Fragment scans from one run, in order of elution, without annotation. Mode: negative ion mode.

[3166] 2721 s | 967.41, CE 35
803.31=43
806.20=13
806.98=51
921.77=19
923.91=43
931.07=100
953.73=20
959.72=45

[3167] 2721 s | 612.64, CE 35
242.89=5
307.14=17
351.19=58
357.22=39
455.30=11
550.25=13
565.82=78
567.10=100
582.06=11
588.28=68
589.28=6
592.72=40
594.40=44
595.24=82
602.96=34
603.87=75

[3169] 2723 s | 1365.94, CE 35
1206.01=100

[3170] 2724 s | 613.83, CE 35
383.16=31
468.09=11
526.89=12
533.22=22
538.03=21
541.41=14
553.26=36
566.97=66
567.76=100
568.61=10
570.11=28
588.36=9
596.39=42
597.84=23
598.72=26

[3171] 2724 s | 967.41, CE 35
451.78=42
793.63=13
807.22=100
857.33=11
920.75=44
921.62=9
922.51=18
925.57=37
949.81=32

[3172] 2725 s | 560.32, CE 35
272.33=12
343.72=11
455.03=7
459.82=23
468.43=9
471.80=14
475.07=13
486.95=10
489.22=13
491.76=6
497.60=11
499.09=30
504.08=11
513.82=40
514.50=10
515.77=100
516.65=13
530.74=7
531.70=6
535.13=22
540.95=6
541.87=24
542.92=42
543.96=15

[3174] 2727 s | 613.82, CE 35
351.08=7
400.07=32
469.14=18
497.34=13
524.06=79
549.53=19
550.33=11
561.03=38
567.29=84
568.03=43
569.42=52
592.20=15
596.05=100
604.33=43

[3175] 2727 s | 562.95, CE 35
269.16=10
316.83=14
417.86=14
425.57=29
435.24=25
450.02=25
485.08=65
488.74=12
495.72=25
501.08=17
515.82=14
517.17=44
519.35=92
526.97=58
535.16=24
535.84=23
539.32=69
540.39=13
541.95=46
545.13=81
563.17=100

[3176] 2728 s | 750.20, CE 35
588.18=30
642.98=12
696.29=6
700.64=11
702.62=6
703.55=100
707.06=50
721.65=9
741.24=58

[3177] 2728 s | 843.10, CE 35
697.78=17
713.86=8
714.81=18
762.92=11
796.73=100
798.59=70
812.34=39
820.71=19
824.44=32
843.24=51

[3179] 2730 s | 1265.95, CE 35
582.21=47
1105.99=100
1131.64=6
1247.49=10
1257.52=12

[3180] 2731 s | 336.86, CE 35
143.10=3
146.90=27
190.27=12
190.97=100
262.91=10
280.82=7
290.11=6
291.00=18
292.85=97
301.27=5
319.02=14
336.95=3

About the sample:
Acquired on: LTQ-FT (Thermo Fisher Scientific)
Run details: blank or medium control
Project: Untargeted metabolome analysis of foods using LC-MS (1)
